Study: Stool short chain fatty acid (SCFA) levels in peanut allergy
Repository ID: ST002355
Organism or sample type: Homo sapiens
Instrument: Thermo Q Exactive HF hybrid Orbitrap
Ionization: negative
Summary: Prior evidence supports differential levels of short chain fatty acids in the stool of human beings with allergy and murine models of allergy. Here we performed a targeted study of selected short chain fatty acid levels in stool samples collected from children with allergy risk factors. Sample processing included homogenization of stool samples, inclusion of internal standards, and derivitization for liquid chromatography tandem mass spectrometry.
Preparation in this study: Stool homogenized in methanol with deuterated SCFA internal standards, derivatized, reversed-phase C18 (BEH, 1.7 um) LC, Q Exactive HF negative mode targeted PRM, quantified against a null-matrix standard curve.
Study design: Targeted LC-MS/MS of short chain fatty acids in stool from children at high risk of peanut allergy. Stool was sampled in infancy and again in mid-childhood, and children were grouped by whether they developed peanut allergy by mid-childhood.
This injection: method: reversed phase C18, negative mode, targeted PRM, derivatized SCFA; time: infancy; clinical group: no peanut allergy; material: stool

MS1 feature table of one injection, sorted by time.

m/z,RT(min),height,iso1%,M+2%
341.122,8.94,5.6e3,-,-
226.901,8.94,5.5e3,-,-
265.911,8.94,1.5e4,-,-
322.141,8.94,1.5e4,-,-
263.889,8.94,7.5e3,-,-
385.939,8.94,5.9e3,-,-
243.956,8.95,5.8e3,-,-
196.894,8.95,5.3e3,-,-
313.112,8.95,1.7e4,-,-
159.102,8.95,1.5e4,-,-
174.997,8.95,1.3e4,-,-
235.991,8.95,8.9e3,-,-
285.125,8.95,8.1e3,-,-
468.897,8.95,5.5e3,-,-
388.891,8.96,7.6e3,-,-
297.117,8.96,7.6e3,-,-
411.185,8.96,1.2e4,-,-
411.894,8.96,5.5e3,-,-
180.030,8.97,7.3e3,-,-
168.835,8.97,7.0e3,-,-
358.178,8.97,1.5e4,-,-
425.162,8.97,9.9e3,-,-
173.118,8.97,8.2e3,-,-
257.176,8.97,5.5e3,-,-
235.862,8.97,8.8e3,-,-
297.062,8.97,7.1e3,-,-
401.122,8.97,6.9e3,-,-
180.929,8.97,6.8e3,-,-
371.117,8.98,8.1e3,-,-
488.829,8.98,5.8e3,-,-
174.914,8.99,1.2e4,-,-
361.202,8.99,6.1e3,-,-
377.218,8.99,5.6e3,-,-
174.997,9.00,1.3e4,-,-
171.831,9.01,8.2e3,-,-
179.902,9.01,5.5e3,-,-
204.956,9.01,6.0e3,-,-
259.909,9.01,5.4e3,-,-
334.102,9.02,1.7e4,-,-
363.006,9.02,1.5e4,-,-
201.906,9.02,1.4e4,-,-
365.003,9.02,1.0e4,-,-
344.144,9.02,5.9e3,-,-
195.060,9.02,5.5e3,-,-
447.127,9.02,1.5e4,-,-
409.131,9.02,1.2e4,-,-
198.079,9.02,6.4e3,-,-
191.071,9.02,6.1e3,-,-
302.091,9.03,1.2e4,-,-
305.098,9.03,8.5e3,-,-
274.960,9.03,7.7e3,-,-
356.831,9.03,6.0e3,-,-
259.155,9.03,8.5e3,-,-
299.160,9.04,1.5e4,-,-
345.902,9.04,6.4e3,-,-
325.148,9.04,5.9e3,-,-
411.855,9.04,5.5e3,-,-
273.171,9.04,5.3e3,-,-
169.086,9.04,5.3e3,-,-
341.126,9.04,1.7e4,-,-
160.935,9.04,1.6e4,-,-
174.914,9.04,1.3e4,-,-
235.862,9.04,9.0e3,-,-
180.929,9.04,7.3e3,-,-
197.923,9.05,1.8e4,-,-
171.831,9.05,7.6e3,-,-
439.141,9.05,6.4e3,-,-
162.838,9.05,5.8e3,-,-
431.132,9.05,1.9e4,-,-
169.833,9.07,2.1e4,-,-
242.875,9.07,7.4e3,-,-
464.879,9.07,6.1e3,-,-
355.159,9.07,2.7e4,20,-
487.237,9.07,1.2e4,-,-
297.245,9.07,8.4e3,-,-
294.986,9.07,8.4e3,-,-
153.932,9.07,5.3e3,-,-
311.096,9.08,2.1e4,-,-
300.152,9.08,1.4e4,-,-
267.848,9.08,1.2e4,-,-
171.019,9.09,5.5e3,-,-
366.875,9.09,5.3e3,-,-
425.162,9.10,9.6e3,-,-
367.907,9.10,5.4e3,-,-
328.131,9.10,5.4e3,-,-
180.929,9.10,7.1e3,-,-
212.910,9.10,6.1e3,-,-
261.851,9.11,1.8e4,-,-
171.831,9.11,7.8e3,-,-
301.918,9.11,1.6e4,-,-
157.086,9.11,6.0e3,-,-
420.841,9.11,1.4e4,-,-
344.979,9.11,9.4e3,-,-
438.874,9.11,7.8e3,-,-
166.926,9.11,6.8e3,-,-
328.895,9.12,6.0e3,-,-
235.995,9.12,5.7e3,-,-
267.887,9.13,5.5e3,-,-
359.171,9.13,5.3e3,-,-
228.994,9.13,6.4e3,-,-
187.014,9.13,5.9e3,-,-
235.861,9.13,9.0e3,-,-
292.871,9.13,6.6e3,-,-
341.107,9.13,6.2e3,-,-
174.914,9.14,1.3e4,-,-
255.822,9.14,1.2e4,-,-
297.062,9.14,9.9e3,-,-
357.109,9.14,9.1e3,-,-
434.131,9.14,7.8e3,-,-
184.895,9.14,5.3e3,-,-
310.105,9.14,1.1e4,-,-
156.066,9.14,5.9e3,-,-
344.049,9.15,8.2e3,-,-
340.203,9.15,7.0e3,-,-
442.149,9.16,1.1e4,-,-
453.286,9.16,8.1e3,-,-
242.875,9.16,7.2e3,-,-
246.158,9.16,6.7e3,-,-
160.841,9.16,6.2e3,-,-
151.039,9.16,2.0e4,-,-
174.997,9.16,1.3e4,-,-
342.051,9.16,1.1e4,-,-
297.245,9.16,1.0e4,-,-
280.131,9.16,6.9e3,-,-
235.991,9.16,9.1e3,-,-
201.932,9.17,5.8e3,-,-
243.148,9.18,8.3e3,-,-
315.144,9.18,7.4e3,-,-
185.118,9.18,5.7e3,-,-
167.836,9.18,2.5e4,-,-
257.819,9.18,1.3e4,-,-
318.875,9.18,8.1e3,-,-
307.150,9.18,6.6e3,-,-
172.983,9.18,6.1e3,-,-
246.886,9.19,2.1e4,-,-
261.892,9.19,1.1e4,-,-
379.120,9.19,9.6e3,-,-
259.909,9.19,6.0e3,-,-
285.117,9.19,1.3e4,-,-
174.915,9.19,1.1e4,-,-
397.078,9.19,6.5e3,-,-
333.121,9.19,5.8e3,-,-
299.160,9.19,1.8e4,-,-
415.138,9.19,7.2e3,-,-
159.893,9.19,6.6e3,-,-
179.902,9.19,5.9e3,-,-
443.096,9.20,1.8e4,-,-
152.034,9.20,7.9e3,-,-
165.055,9.20,5.5e3,-,-
345.902,9.20,5.3e3,-,-
329.839,9.20,9.2e3,-,-
239.123,9.20,8.3e3,-,-
181.016,9.20,7.0e3,-,-
187.014,9.20,5.3e3,-,-
365.146,9.21,7.9e3,-,-
198.079,9.21,5.6e3,-,-
325.148,9.21,5.3e3,-,-
355.122,9.21,2.4e4,-,-
332.995,9.21,1.2e4,-,-
180.930,9.21,6.8e3,-,-
367.907,9.21,5.6e3,-,-
275.075,9.22,1.4e4,-,-
334.993,9.22,7.5e3,-,-
455.143,9.22,5.3e3,-,-
372.157,9.22,1.3e4,-,-
320.891,9.23,1.3e4,-,-
237.101,9.23,8.6e3,-,-
495.099,9.23,7.1e3,-,-
157.086,9.23,6.3e3,-,-
411.894,9.23,6.3e3,-,-
255.160,9.23,5.5e3,-,-
460.086,9.23,5.3e3,-,-
407.098,9.24,1.7e4,-,-
174.914,9.24,1.3e4,-,-
269.085,9.24,8.9e3,-,-
244.985,9.24,8.7e3,-,-
383.143,9.24,7.0e3,-,-
297.063,9.24,1.0e4,-,-
375.087,9.24,9.6e3,-,-
213.022,9.24,6.8e3,-,-
439.141,9.24,5.6e3,-,-
328.184,9.24,7.2e3,-,-
176.883,9.25,8.5e3,-,-
335.148,9.26,1.5e4,-,-
327.164,9.26,1.2e4,-,-
185.915,9.26,1.1e4,-,-
174.997,9.26,1.1e4,-,-
210.983,9.26,6.5e3,-,-
377.239,9.27,1.8e4,-,-
359.141,9.28,2.9e4,-,-
379.156,9.28,2.4e4,-,-
401.926,9.28,1.8e4,-,-
284.131,9.29,2.5e4,-,-
345.085,9.29,1.6e4,-,-
372.023,9.29,2.9e4,-,-
361.208,9.29,2.8e4,-,-
382.051,9.29,2.5e4,-,-
358.147,9.29,2.4e4,-,-
153.052,9.29,2.2e4,-,-
343.043,9.30,2.8e4,-,-
317.951,9.30,2.2e4,-,-
339.053,9.30,1.9e4,-,-
162.019,9.30,1.5e4,-,-
252.996,9.30,2.5e4,-,-
343.906,9.30,2.1e4,-,-
248.918,9.31,2.2e4,-,-
201.906,9.31,1.6e4,-,-
325.112,9.32,2.5e4,-,-
234.912,9.32,2.4e4,-,-
278.118,9.32,2.1e4,-,-
150.982,9.32,1.7e4,-,-
174.914,9.32,1.4e4,-,-
246.886,9.33,2.7e4,-,-
300.152,9.33,1.6e4,-,-
323.909,9.33,1.4e4,-,-
154.918,9.33,1.4e4,-,-
181.917,9.33,1.1e4,-,-
185.915,9.33,1.3e4,-,-
241.054,9.33,1.3e4,-,-
181.946,9.33,1.3e4,-,-
341.161,9.33,1.2e4,-,-
233.947,9.33,1.0e4,-,-
235.990,9.33,9.7e3,-,-
265.031,9.33,9.1e3,-,-
447.127,9.33,2.7e4,-,-
151.039,9.33,2.0e4,-,-
226.918,9.33,1.5e4,-,-
296.890,9.33,1.4e4,-,-
157.050,9.33,1.2e4,-,-
370.887,9.33,1.1e4,-,-
209.919,9.33,1.1e4,-,-
221.903,9.33,1.1e4,-,-
420.841,9.33,1.0e4,-,-
165.018,9.34,1.7e4,-,-
222.915,9.34,1.2e4,-,-
273.918,9.34,1.0e4,-,-
316.906,9.34,7.8e3,-,-
322.904,9.35,7.8e3,-,-
215.092,9.35,6.4e3,-,-
204.966,9.35,6.3e3,-,-
376.904,9.35,1.0e4,-,-
223.902,9.35,8.4e3,-,-
282.950,9.35,7.6e3,-,-
157.086,9.35,7.0e3,-,-
204.956,9.35,6.1e3,-,-
292.871,9.35,5.7e3,-,-
357.109,9.36,1.2e4,-,-
495.099,9.36,1.1e4,-,-
342.948,9.36,9.6e3,-,-
327.974,9.36,9.5e3,-,-
274.078,9.36,8.5e3,-,-
257.103,9.36,8.2e3,-,-
187.941,9.36,7.7e3,-,-
315.124,9.36,2.7e4,20,-
267.848,9.36,1.2e4,-,-
309.880,9.36,9.0e3,-,-
397.078,9.36,8.9e3,-,-
235.861,9.36,8.9e3,-,-
361.130,9.36,8.1e3,-,-
290.874,9.36,7.6e3,-,-
339.909,9.36,7.0e3,-,-
275.906,9.36,6.3e3,-,-
181.937,9.36,5.9e3,-,-
218.934,9.36,5.7e3,-,-
299.100,9.37,2.5e4,-,-
241.892,9.37,1.8e4,-,-
197.940,9.37,1.6e4,-,-
288.937,9.37,1.2e4,-,-
247.924,9.37,1.1e4,-,-
232.932,9.37,9.6e3,-,-
339.127,9.37,9.4e3,-,-
356.115,9.37,6.2e3,-,-
249.905,9.37,5.9e3,-,-
227.129,9.37,5.5e3,-,-
297.901,9.37,9.9e3,-,-
317.951,9.37,9.3e3,-,-
332.995,9.37,9.3e3,-,-
185.081,9.37,9.1e3,-,-
383.112,9.37,8.8e3,-,-
361.202,9.37,7.9e3,-,-
324.943,9.37,6.9e3,-,-
200.986,9.37,6.6e3,-,-
273.171,9.37,1.3e4,-,-
199.921,9.37,8.6e3,-,-
325.862,9.38,9.9e3,-,-
209.935,9.38,8.5e3,-,-
193.926,9.38,7.4e3,-,-
213.022,9.38,7.3e3,-,-
263.889,9.38,6.7e3,-,-
187.014,9.38,6.2e3,-,-
169.833,9.39,1.7e4,-,-
187.873,9.39,6.4e3,-,-
171.831,9.39,6.3e3,-,-
358.141,9.39,5.5e3,-,-
356.831,9.39,5.3e3,-,-
255.822,9.39,1.1e4,-,-
201.113,9.39,9.6e3,-,-
325.289,9.39,5.7e3,-,-
468.897,9.39,5.4e3,-,-
209.833,9.40,1.4e4,-,-
469.227,9.40,9.0e3,-,-
271.155,9.40,1.1e4,-,-
159.102,9.40,7.9e3,-,-
385.939,9.40,6.3e3,-,-
166.014,9.40,5.9e3,-,-
271.921,9.41,2.0e4,-,-
215.930,9.41,2.0e4,-,-
327.127,9.41,1.9e4,-,-
170.985,9.41,1.7e4,-,-
261.892,9.41,9.3e3,-,-
438.874,9.41,6.5e3,-,-
287.906,9.41,6.4e3,-,-
167.836,9.41,2.3e4,-,-
342.213,9.41,2.2e4,-,-
179.936,9.41,2.0e4,-,-
217.928,9.41,1.8e4,-,-
160.935,9.41,1.8e4,-,-
226.153,9.41,1.8e4,-,-
292.987,9.41,1.0e4,-,-
292.909,9.41,9.7e3,-,-
283.913,9.41,8.7e3,-,-
321.904,9.41,8.6e3,-,-
399.920,9.41,7.9e3,-,-
179.980,9.41,5.8e3,-,-
371.190,9.41,5.6e3,-,-
265.911,9.42,1.4e4,-,-
162.912,9.42,5.3e3,-,-
436.877,9.42,1.3e4,-,-
190.947,9.42,1.2e4,-,-
159.981,9.42,7.6e3,-,-
333.898,9.42,7.3e3,-,-
317.892,9.42,6.7e3,-,-
379.234,9.42,6.7e3,-,-
299.160,9.43,2.5e4,-,-
425.162,9.43,1.7e4,-,-
297.061,9.43,1.5e4,-,-
199.058,9.43,1.2e4,-,-
230.900,9.43,1.2e4,-,-
196.921,9.43,8.9e3,-,-
170.832,9.43,7.8e3,-,-
182.988,9.43,7.4e3,-,-
329.143,9.43,6.9e3,-,-
325.079,9.43,6.7e3,-,-
305.918,9.43,6.2e3,-,-
337.889,9.43,6.0e3,-,-
217.865,9.43,2.5e4,-,-
261.851,9.43,2.0e4,-,-
197.923,9.43,1.6e4,-,-
180.923,9.43,1.0e4,-,-
234.158,9.43,7.7e3,-,-
390.875,9.43,7.7e3,-,-
282.937,9.43,6.6e3,-,-
180.929,9.43,6.6e3,-,-
210.983,9.43,6.5e3,-,-
308.916,9.44,1.9e4,-,-
332.077,9.44,1.5e4,-,-
265.890,9.44,1.2e4,-,-
250.887,9.44,1.2e4,-,-
257.819,9.44,1.2e4,-,-
301.918,9.44,1.2e4,-,-
307.891,9.44,9.6e3,-,-
379.120,9.44,8.6e3,-,-
294.985,9.44,7.7e3,-,-
467.055,9.44,7.3e3,-,-
150.946,9.44,6.9e3,-,-
464.955,9.44,6.2e3,-,-
240.911,9.44,5.8e3,-,-
309.870,9.44,5.6e3,-,-
215.092,9.44,5.3e3,-,-
445.073,9.44,2.1e4,-,-
367.907,9.44,6.4e3,-,-
237.897,9.44,5.7e3,-,-
320.871,9.44,5.3e3,-,-
349.938,9.45,2.2e4,-,-
225.915,9.45,7.1e3,-,-
449.016,9.45,6.4e3,-,-
369.138,9.45,6.3e3,-,-
437.849,9.45,6.1e3,-,-
462.163,9.45,5.5e3,-,-
195.060,9.45,5.3e3,-,-
265.851,9.45,1.6e4,-,-
383.143,9.45,1.5e4,-,-
180.899,9.45,1.0e4,-,-
244.985,9.45,7.4e3,-,-
193.932,9.45,6.4e3,-,-
179.980,9.45,5.5e3,-,-
160.841,9.45,5.4e3,-,-
365.889,9.46,5.6e3,-,-
403.879,9.46,8.6e3,-,-
361.872,9.47,1.8e4,-,-
297.244,9.47,1.4e4,-,-
182.899,9.47,1.2e4,-,-
154.014,9.47,8.8e3,-,-
267.909,9.47,7.4e3,-,-
353.143,9.47,7.0e3,-,-
395.130,9.47,6.1e3,-,-
294.885,9.47,6.1e3,-,-
160.892,9.47,6.0e3,-,-
224.883,9.47,5.8e3,-,-
383.208,9.47,1.3e4,-,-
